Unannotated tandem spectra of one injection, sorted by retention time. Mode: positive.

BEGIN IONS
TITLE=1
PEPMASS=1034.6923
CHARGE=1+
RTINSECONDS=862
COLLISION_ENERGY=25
1034.6921 100
783.5691 30
571.8750 30
519.4308 33
392.9295 32
352.0596 27
307.1639 24
256.0681 31
238.7991 32
229.2511 28
216.8668 26
180.0858 26
117.0869 29
END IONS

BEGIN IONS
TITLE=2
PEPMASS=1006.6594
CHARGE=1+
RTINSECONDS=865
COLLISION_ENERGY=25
878.0602 70
865.7163 62
852.4166 58
774.8341 53
653.2601 100
495.9090 65
410.8957 65
410.1381 61
396.7310 56
301.7531 53
242.0266 56
179.8124 59
130.0899 52
END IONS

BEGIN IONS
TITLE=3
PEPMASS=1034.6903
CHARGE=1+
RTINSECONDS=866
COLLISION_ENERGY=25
1034.6818 100
894.6442 58
598.2234 59
382.3360 51
343.2607 46
277.8565 46
215.8298 45
110.8411 44
END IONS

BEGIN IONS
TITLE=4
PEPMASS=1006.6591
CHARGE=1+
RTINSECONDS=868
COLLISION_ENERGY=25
821.5314 62
796.5771 75
754.1406 78
742.2570 76
653.2607 100
556.2859 76
430.7429 75
411.2209 85
281.1928 68
211.0482 75
202.0917 69
189.7922 77
157.0818 73
133.8635 64
END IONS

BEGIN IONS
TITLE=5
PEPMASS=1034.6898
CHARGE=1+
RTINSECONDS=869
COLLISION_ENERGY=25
889.4611 87
795.1965 81
438.9004 93
425.0445 82
395.0040 84
328.6614 95
224.9644 100
195.9896 87
179.7847 82
169.0029 95
124.8733 80
END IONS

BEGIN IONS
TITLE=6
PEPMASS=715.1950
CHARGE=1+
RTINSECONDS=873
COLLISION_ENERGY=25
697.1844 100
652.5800 16
516.2989 15
492.4581 14
486.0495 15
365.9346 17
237.0625 18
177.2122 14
173.8423 15
130.9634 16
121.0280 86
100.9842 12
END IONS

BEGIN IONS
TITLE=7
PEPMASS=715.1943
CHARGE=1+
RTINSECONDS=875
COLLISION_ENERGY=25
697.1835 99
679.3842 12
548.2783 11
546.0487 11
521.5537 10
422.2653 10
328.8393 11
306.3810 13
222.8784 12
166.9983 11
126.9741 10
126.0912 12
121.0280 100
END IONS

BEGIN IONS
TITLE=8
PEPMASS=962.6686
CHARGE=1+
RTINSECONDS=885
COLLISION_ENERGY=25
962.6678 100
489.2385 11
259.1700 13
207.7682 10
END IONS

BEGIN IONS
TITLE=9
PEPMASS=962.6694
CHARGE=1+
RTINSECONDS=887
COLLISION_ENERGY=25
962.6682 100
633.4832 7
618.6467 7
529.6554 7
527.3001 16
436.3645 6
393.7743 8
289.2228 7
227.1379 8
126.1431 7
121.0421 7
END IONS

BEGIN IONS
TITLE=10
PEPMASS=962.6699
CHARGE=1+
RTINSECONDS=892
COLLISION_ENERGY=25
962.6673 100
788.6423 7
687.3940 7
625.5361 7
608.4831 6
580.6935 7
555.9586 7
545.9175 6
527.3080 9
460.6587 6
307.8809 6
197.9035 6
174.9073 5
167.9783 6
151.0685 5
133.1403 5
END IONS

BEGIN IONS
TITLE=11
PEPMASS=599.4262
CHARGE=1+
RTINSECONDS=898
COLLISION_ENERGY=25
599.4274 100
507.9612 8
437.4439 12
433.8003 8
394.0728 10
364.0050 8
259.9444 9
231.0344 8
229.0421 8
184.1337 9
163.8312 8
END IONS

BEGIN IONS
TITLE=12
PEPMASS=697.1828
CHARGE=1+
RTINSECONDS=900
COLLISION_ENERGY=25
697.1824 51
368.4003 14
347.9912 15
303.3299 19
280.2149 17
229.8034 17
221.1034 15
204.8236 14
200.0300 17
198.8194 15
169.9967 16
121.0281 100
END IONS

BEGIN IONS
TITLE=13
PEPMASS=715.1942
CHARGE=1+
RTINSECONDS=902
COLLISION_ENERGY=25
697.1824 100
652.0644 11
542.0582 11
471.1018 12
346.2553 10
289.8974 11
272.3295 11
139.1683 10
121.0281 78
END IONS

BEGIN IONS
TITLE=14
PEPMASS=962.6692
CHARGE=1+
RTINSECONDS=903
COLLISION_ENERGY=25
962.6620 100
959.0589 53
820.9389 45
592.4819 50
591.6305 45
428.3006 54
426.7122 48
411.3246 47
344.7178 56
170.9412 43
166.0199 62
153.0667 39
128.1093 63
118.8765 48
END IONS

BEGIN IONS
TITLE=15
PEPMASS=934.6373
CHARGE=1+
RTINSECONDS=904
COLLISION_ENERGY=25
786.5285 51
750.5394 48
736.4615 41
527.2978 100
394.0735 45
393.1534 47
338.1252 42
225.8791 49
170.9409 46
151.0195 43
144.8642 48
END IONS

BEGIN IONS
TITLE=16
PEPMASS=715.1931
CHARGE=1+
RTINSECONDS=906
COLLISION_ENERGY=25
712.8813 11
697.1821 100
683.9429 12
512.8195 11
430.0034 13
380.0361 10
196.0569 11
121.0282 83
112.0466 14
END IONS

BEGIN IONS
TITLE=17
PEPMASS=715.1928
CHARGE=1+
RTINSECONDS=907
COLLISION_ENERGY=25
697.1816 91
411.4005 13
403.8377 13
370.1654 13
166.0271 11
121.9634 10
121.0280 100
END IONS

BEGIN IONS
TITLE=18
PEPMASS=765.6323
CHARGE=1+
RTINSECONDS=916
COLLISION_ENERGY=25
765.6350 100
707.7940 11
646.1293 11
623.9575 9
457.6562 10
436.8653 11
386.7346 11
366.1621 10
365.9005 11
329.7897 9
299.0470 10
250.9923 12
185.2211 10
182.1772 10
168.0508 13
119.0893 11
116.1067 22
END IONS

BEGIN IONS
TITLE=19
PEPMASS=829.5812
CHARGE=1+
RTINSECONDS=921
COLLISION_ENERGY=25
736.6482 97
653.4197 87
450.9009 80
444.9208 80
423.7672 77
367.0431 88
338.6927 100
328.9209 74
242.2829 90
188.1151 95
153.8675 88
114.1123 77
END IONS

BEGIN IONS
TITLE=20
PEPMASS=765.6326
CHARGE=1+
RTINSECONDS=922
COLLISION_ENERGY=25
765.6348 100
665.7379 18
439.3765 19
399.9807 18
308.8515 18
276.7001 17
255.0185 19
231.0592 21
199.1537 15
199.1454 14
176.8459 16
END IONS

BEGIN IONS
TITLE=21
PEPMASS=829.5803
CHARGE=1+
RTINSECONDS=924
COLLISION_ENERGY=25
528.2731 89
510.3979 85
503.0694 99
489.1349 88
460.9796 83
436.9425 100
401.3860 76
270.0330 88
261.1801 91
233.1673 86
207.0832 75
197.8247 84
185.1640 73
140.1044 80
104.9903 82
END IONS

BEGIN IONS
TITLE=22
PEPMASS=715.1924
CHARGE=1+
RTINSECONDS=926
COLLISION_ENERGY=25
697.1851 100
556.2387 15
480.1549 12
461.2588 12
250.0865 11
167.8974 12
121.0280 79
119.8771 11
END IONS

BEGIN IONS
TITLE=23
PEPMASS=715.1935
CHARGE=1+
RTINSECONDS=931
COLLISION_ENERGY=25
697.1825 100
595.1664 13
482.7409 13
369.9826 13
353.4062 10
327.2898 10
165.9113 13
163.8859 11
160.8563 12
121.0281 69
END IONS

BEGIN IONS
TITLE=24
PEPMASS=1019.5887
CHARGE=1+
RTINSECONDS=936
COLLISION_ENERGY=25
1019.5878 100
951.8468 2
711.3551 5
488.0688 2
368.9830 2
319.1960 3
242.1871 2
185.7785 2
160.0931 2
END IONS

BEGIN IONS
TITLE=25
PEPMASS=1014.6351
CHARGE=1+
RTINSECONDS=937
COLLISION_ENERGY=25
813.7022 86
471.1888 85
387.1295 75
372.8591 74
291.9156 78
252.0838 79
235.8451 100
END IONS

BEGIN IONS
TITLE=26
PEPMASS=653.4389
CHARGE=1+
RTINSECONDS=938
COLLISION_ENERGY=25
653.4412 17
533.9425 3
400.9679 3
332.0721 3
315.8479 3
262.3304 3
245.1879 3
119.0852 100
104.0572 3
END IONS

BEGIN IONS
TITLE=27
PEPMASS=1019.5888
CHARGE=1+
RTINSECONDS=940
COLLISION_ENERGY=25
1019.5883 100
881.5178 1
770.4203 1
730.5106 1
711.3552 6
623.1848 1
581.6694 1
561.7501 1
409.0463 1
306.9399 1
302.9354 1
239.2057 1
157.1434 1
156.1394 1
120.9579 1
119.9750 1
END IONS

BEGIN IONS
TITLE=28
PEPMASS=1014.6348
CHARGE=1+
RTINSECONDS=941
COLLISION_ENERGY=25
929.1082 97
441.3700 86
349.1669 100
305.3392 97
257.2817 80
107.0042 83
END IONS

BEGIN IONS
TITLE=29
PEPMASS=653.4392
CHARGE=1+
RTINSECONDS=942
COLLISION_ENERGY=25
653.4400 15
403.1042 3
298.8921 4
184.1132 3
133.0225 3
119.0850 100
END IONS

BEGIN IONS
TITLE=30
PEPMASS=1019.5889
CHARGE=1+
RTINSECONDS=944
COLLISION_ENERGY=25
1019.5873 100
711.3528 5
629.6122 2
621.0469 2
560.0959 2
532.2028 2
269.3029 2
197.1575 2
158.0648 2
END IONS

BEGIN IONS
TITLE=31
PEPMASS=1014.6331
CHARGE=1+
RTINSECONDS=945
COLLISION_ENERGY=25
994.5667 93
693.4324 85
676.7311 98
669.4812 97
544.1442 83
544.1198 82
494.0656 100
222.1595 96
200.1004 76
200.0925 78
148.9954 85
141.8359 94
113.9527 93
113.9247 84
108.0194 89
END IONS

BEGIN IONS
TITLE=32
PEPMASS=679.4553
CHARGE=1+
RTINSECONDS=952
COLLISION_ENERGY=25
679.4545 28
614.4796 4
475.5057 4
388.7047 5
363.7487 4
308.1437 4
288.7314 4
150.9664 4
144.9250 4
133.0644 27
119.0851 100
114.1268 4
114.0050 4
END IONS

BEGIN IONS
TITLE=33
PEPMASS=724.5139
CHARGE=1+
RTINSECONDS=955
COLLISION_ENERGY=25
709.6219 42
694.1505 46
519.6269 49
415.3955 42
361.3971 39
348.2117 37
325.6555 38
292.8112 44
219.7427 37
208.1334 42
119.0848 100
END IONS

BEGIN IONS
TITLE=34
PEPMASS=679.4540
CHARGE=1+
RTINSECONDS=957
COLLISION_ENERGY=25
679.4612 20
672.4268 7
547.2488 8
540.5782 7
512.9654 6
487.9695 8
305.7885 7
224.0781 8
133.0645 24
120.1119 7
119.0850 100
END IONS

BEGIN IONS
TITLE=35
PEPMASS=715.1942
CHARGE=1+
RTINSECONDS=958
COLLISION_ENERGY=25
707.4098 14
697.1849 100
634.2839 13
502.9929 14
499.9222 13
477.7564 14
459.0990 14
431.3149 18
349.7593 14
236.7279 15
199.8020 15
121.0280 98
END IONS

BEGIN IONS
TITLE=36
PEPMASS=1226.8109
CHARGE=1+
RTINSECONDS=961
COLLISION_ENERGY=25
1129.9070 20
1100.1719 13
854.9140 11
789.0778 10
653.2249 12
592.2071 11
556.8600 9
364.7918 13
353.1851 12
312.8410 11
307.2115 11
270.1145 9
259.1677 100
239.0386 9
234.7948 10
153.0793 9
148.1526 9
112.1319 11
END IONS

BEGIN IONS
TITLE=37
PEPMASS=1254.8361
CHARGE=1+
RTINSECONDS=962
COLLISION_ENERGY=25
1129.8955 54
1039.9629 31
634.7651 26
339.2331 29
259.1680 100
214.9728 27
209.1805 26
189.9379 30
176.0187 23
131.1458 27
END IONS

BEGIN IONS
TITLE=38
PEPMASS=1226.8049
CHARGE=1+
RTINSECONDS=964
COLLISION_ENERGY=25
1129.9131 100
1072.9332 45
1062.1981 43
943.3140 58
820.8212 53
649.9129 49
417.6617 46
336.7661 47
277.3063 47
259.1684 97
206.0759 53
141.0136 50
END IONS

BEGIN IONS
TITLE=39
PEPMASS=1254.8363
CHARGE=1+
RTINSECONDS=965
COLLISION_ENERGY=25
1254.8411 61
1216.7961 36
1203.8086 38
1129.8663 70
1119.2130 35
1106.5858 42
736.5443 34
650.4020 33
614.9590 34
577.8925 34
563.8043 38
455.2589 35
450.9686 31
390.8723 47
259.1671 100
222.1791 32
130.9074 33
108.0370 30
END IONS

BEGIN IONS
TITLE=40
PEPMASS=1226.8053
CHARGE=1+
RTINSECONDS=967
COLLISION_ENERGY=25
1146.4762 70
1129.8644 100
1106.6107 74
1010.7787 61
825.1782 61
790.6389 70
759.7620 56
656.7119 58
587.8885 57
347.0855 62
325.7423 63
255.8100 63
END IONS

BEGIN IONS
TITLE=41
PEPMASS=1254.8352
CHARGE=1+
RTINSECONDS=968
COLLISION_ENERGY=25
1238.6122 64
1129.9045 100
1119.3522 51
694.0810 69
637.6541 49
441.8370 38
262.8951 43
259.1690 66
256.8125 47
211.2296 45
199.8798 49
187.1018 47
141.1802 50
123.9530 49
END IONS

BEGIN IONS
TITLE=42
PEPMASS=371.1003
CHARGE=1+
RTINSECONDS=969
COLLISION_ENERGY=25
371.1010 67
355.0691 100
334.2160 36
332.1794 37
285.0098 50
255.1062 39
END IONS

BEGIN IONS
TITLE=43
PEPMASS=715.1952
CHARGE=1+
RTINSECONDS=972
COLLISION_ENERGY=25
697.1868 99
665.8931 16
514.7830 17
440.7234 13
366.8085 12
336.1717 13
170.0777 15
169.8989 12
126.9195 12
121.0280 100
110.8805 13
END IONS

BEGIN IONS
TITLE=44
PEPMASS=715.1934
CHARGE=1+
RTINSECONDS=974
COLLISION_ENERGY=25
697.1810 100
692.3580 12
660.9833 13
657.6016 12
607.7774 15
494.0430 13
439.4938 13
424.3813 15
406.6877 12
390.1031 15
367.0839 14
274.7507 13
192.2065 12
144.0307 14
121.0279 90
END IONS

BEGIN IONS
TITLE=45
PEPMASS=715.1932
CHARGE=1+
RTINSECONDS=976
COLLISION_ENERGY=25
707.9498 11
697.1836 100
585.2893 11
430.7615 10
403.6501 11
328.7238 10
326.7363 11
230.0587 11
225.7766 11
121.0279 74
114.0527 9
END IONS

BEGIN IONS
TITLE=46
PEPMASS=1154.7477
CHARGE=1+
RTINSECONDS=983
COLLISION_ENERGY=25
1129.9084 74
1106.6542 67
801.7226 46
768.9182 60
745.2786 100
630.3650 55
335.6599 48
END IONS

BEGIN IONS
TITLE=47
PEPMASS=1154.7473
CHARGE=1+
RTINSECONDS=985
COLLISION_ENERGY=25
1146.5957 89
1133.2800 92
834.8922 76
750.9809 70
747.4061 100
730.0677 72
260.7255 73
253.9327 68
220.2653 82
195.9975 83
108.9939 70
END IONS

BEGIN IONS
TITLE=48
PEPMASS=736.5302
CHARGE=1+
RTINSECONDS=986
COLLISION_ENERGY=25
736.5325 100
650.5563 12
611.5184 12
598.7344 11
515.4756 13
249.8187 11
196.1484 10
184.1317 13
164.8576 11
END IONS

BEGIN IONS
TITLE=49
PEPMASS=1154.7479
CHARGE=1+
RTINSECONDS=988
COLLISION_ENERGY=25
1129.9178 100
1082.0377 73
1035.0494 64
993.9461 66
833.2918 67
745.2865 74
623.8122 68
601.4905 64
469.0533 61
405.4918 64
364.9500 68
196.9119 54
147.9883 60
131.8612 64
119.0770 72
109.8531 54
END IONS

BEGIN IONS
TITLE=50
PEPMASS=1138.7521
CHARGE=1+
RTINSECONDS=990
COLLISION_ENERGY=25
1129.8669 65
883.8795 39
788.3380 34
785.3495 79
731.4085 100
711.4762 41
675.3442 49
619.2930 92
563.2247 76
496.2641 35
439.9849 33
396.3560 39
339.9421 39
314.2833 36
261.0244 34
151.1339 41
END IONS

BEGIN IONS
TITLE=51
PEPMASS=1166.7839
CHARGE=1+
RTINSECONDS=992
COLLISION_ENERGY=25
1166.7924 100
1129.9009 88
1100.8009 55
1077.0117 52
1033.6088 55
772.7491 55
717.1605 69
422.7531 56
308.7172 61
265.2124 64
224.9242 55
121.1241 56
114.9302 51
END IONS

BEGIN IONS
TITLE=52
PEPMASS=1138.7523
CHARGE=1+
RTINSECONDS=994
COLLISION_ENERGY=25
1129.9353 72
925.5236 40
882.3431 41
731.4059 81
729.2934 74
675.3554 95
647.1351 40
619.2901 71
563.2255 100
381.9212 38
332.2816 39
311.7652 47
285.9052 43
163.0950 43
156.8520 39
133.9448 44
113.9730 37
105.9050 38
END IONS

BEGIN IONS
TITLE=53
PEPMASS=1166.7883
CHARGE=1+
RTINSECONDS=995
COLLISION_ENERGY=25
1129.9023 100
603.8992 67
517.3064 39
429.1715 54
173.9978 38
END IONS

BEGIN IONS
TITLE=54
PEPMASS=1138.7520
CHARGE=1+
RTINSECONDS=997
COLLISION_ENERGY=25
1129.8900 95
841.4987 45
814.3019 45
805.3885 46
731.4128 74
729.2881 60
675.3499 60
668.9501 40
643.4278 55
619.2830 48
563.2168 100
557.7882 40
456.3994 46
439.1977 45
371.9888 36
125.0791 39
124.1316 43
END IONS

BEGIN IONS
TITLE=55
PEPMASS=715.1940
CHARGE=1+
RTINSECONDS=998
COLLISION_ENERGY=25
697.1842 100
671.6434 12
636.3927 12
498.6084 10
462.2634 11
436.8133 10
405.8966 10
390.6661 11
332.7294 13
268.2934 12
217.0605 11
155.0074 11
146.1338 12
121.0280 63
END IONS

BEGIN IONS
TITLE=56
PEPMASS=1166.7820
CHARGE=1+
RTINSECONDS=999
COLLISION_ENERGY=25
1147.7505 69
1129.9266 100
1097.0033 70
944.0704 64
931.3293 52
663.3701 57
662.3389 58
507.6765 70
471.3052 61
424.3041 64
397.4048 62
372.6741 59
230.7953 54
125.0286 51
END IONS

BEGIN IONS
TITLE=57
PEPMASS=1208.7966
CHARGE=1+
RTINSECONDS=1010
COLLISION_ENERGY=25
1169.0315 44
1168.8777 50
1164.4286 48
1146.6035 52
1129.8833 100
892.3946 50
697.4872 57
677.8708 55
644.8861 55
517.8978 48
437.0923 48
325.6634 50
265.0952 50
257.1523 90
252.2844 46
156.0625 49
139.9808 47
110.8844 55
END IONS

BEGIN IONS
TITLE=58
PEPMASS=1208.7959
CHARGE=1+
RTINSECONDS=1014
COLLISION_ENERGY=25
1106.6311 100
1033.4438 59
919.4033 63
844.0542 63
737.6578 61
674.5345 54
609.6261 52
577.4846 63
527.5835 60
435.7774 61
358.9780 50
309.9262 68
180.7979 67
132.9755 53
121.0040 69
END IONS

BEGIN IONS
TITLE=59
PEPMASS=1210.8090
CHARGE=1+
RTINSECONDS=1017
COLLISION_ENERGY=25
1129.9022 100
972.4713 46
888.4377 56
806.4376 50
774.9866 53
773.0994 55
658.3137 53
527.8701 52
467.5011 56
378.1145 50
325.2942 52
282.9105 53
242.1044 51
170.0090 49
156.0914 56
139.9082 46
END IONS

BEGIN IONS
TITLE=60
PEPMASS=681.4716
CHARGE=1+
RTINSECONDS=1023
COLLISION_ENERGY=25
681.4693 15
593.5459 5
588.9489 3
511.9850 3
316.3652 3
257.8161 3
190.1366 3
176.0285 3
119.0851 100
113.1064 4
110.8999 3
END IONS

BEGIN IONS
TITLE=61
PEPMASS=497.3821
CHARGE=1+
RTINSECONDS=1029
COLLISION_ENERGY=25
497.3827 100
435.4320 8
352.7606 10
300.3739 9
246.8457 8
215.0413 8
148.9446 7
112.8943 8
END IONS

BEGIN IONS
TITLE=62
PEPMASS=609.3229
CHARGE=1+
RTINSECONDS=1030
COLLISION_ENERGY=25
609.3251 100
561.8752 6
554.3210 6
516.2101 7
467.4857 6
392.9743 6
383.9250 6
381.2021 7
242.9000 6
228.8786 6
118.8720 7
103.9867 6
END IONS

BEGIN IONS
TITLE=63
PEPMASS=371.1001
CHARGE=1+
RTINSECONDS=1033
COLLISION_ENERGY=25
371.1025 42
355.0713 100
345.0694 35
177.9718 24
END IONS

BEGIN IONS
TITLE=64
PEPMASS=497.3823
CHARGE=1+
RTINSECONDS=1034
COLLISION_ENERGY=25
497.3822 100
400.4107 22
173.9606 21
173.0133 19
145.1837 21
END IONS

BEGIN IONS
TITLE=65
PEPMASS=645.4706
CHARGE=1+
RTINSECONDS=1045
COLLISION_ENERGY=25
645.4723 100
627.4469 10
622.1804 9
602.3809 13
551.4874 13
365.2671 27
359.0975 9
337.2347 27
291.2312 63
263.2007 51
240.2852 10
210.8136 9
171.0196 10
127.8348 10
END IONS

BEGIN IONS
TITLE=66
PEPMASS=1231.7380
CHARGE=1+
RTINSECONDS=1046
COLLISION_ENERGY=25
1231.7391 100
1129.8813 17
1087.2279 10
938.6311 9
879.3185 8
873.9197 10
734.3106 9
693.6143 12
553.8184 10
510.3431 9
445.8822 9
419.1532 9
351.2713 9
213.2528 9
163.0306 10
END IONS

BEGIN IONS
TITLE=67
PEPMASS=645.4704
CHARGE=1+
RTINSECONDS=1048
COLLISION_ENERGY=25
645.4700 93
627.4306 22
365.2677 35
343.1600 23
337.2331 37
291.2316 100
282.9053 23
263.2011 66
262.0867 22
225.7776 21
210.9299 31
207.9778 23
END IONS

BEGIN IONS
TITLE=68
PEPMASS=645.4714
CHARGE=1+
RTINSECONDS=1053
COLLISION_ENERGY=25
307.9804 59
291.2321 100
248.1412 64
216.1530 56
216.1336 58
201.1794 55
148.1933 65
131.0111 64
END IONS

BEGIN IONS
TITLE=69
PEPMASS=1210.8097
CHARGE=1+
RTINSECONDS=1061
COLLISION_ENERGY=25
1138.2482 22
1129.8995 39
983.5645 19
965.0283 22
860.1852 25
628.7184 23
561.6076 25
555.1915 23
407.7251 25
259.1681 100
240.0839 27
239.9637 21
225.8171 23
131.0656 24
116.0438 23
106.9383 23
END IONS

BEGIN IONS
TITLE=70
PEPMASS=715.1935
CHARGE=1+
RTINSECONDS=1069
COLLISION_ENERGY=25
697.1866 100
585.7816 14
585.0529 15
549.7075 15
474.8464 15
386.2811 13
363.0793 14
265.8738 17
143.9633 13
138.0316 15
121.0280 81
120.9601 13
END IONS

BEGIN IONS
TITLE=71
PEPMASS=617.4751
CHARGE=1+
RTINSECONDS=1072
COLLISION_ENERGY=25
617.4733 100
605.1516 22
416.1503 19
402.2568 21
386.7750 17
348.4242 20
337.2745 43
271.3204 22
269.8836 20
263.1991 37
195.0806 22
117.9469 19
END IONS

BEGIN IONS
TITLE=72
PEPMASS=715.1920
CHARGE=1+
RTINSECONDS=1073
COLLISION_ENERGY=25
697.1815 100
609.7771 11
536.2028 12
532.9523 9
512.1024 11
434.3365 11
414.1386 11
381.8624 11
154.1595 10
121.0281 73
END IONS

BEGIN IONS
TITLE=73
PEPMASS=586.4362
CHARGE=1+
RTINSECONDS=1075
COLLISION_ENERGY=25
586.4366 100
530.3746 65
474.3123 93
418.2486 13
325.7914 5
318.9483 5
249.7848 4
230.1662 4
202.9248 5
183.9750 5
166.0768 4
END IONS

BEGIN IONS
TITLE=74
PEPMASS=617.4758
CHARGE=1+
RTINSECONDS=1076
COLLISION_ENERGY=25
617.4761 99
585.4769 38
381.7650 39
337.2726 60
263.1989 100
233.7932 34
185.8391 35
151.9704 36
142.0584 35
END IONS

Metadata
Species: Hevea pauciflora
Acquired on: Thermo LTQ XL
Method: positive mode, reversed phase C18
Material: latex
Sample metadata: chromatography: Reversed phase; CERI L-column3 C18 Metal-Free column (100 x 2mm, 2µm); sample source: Latex; species: H. pauciflora
Study: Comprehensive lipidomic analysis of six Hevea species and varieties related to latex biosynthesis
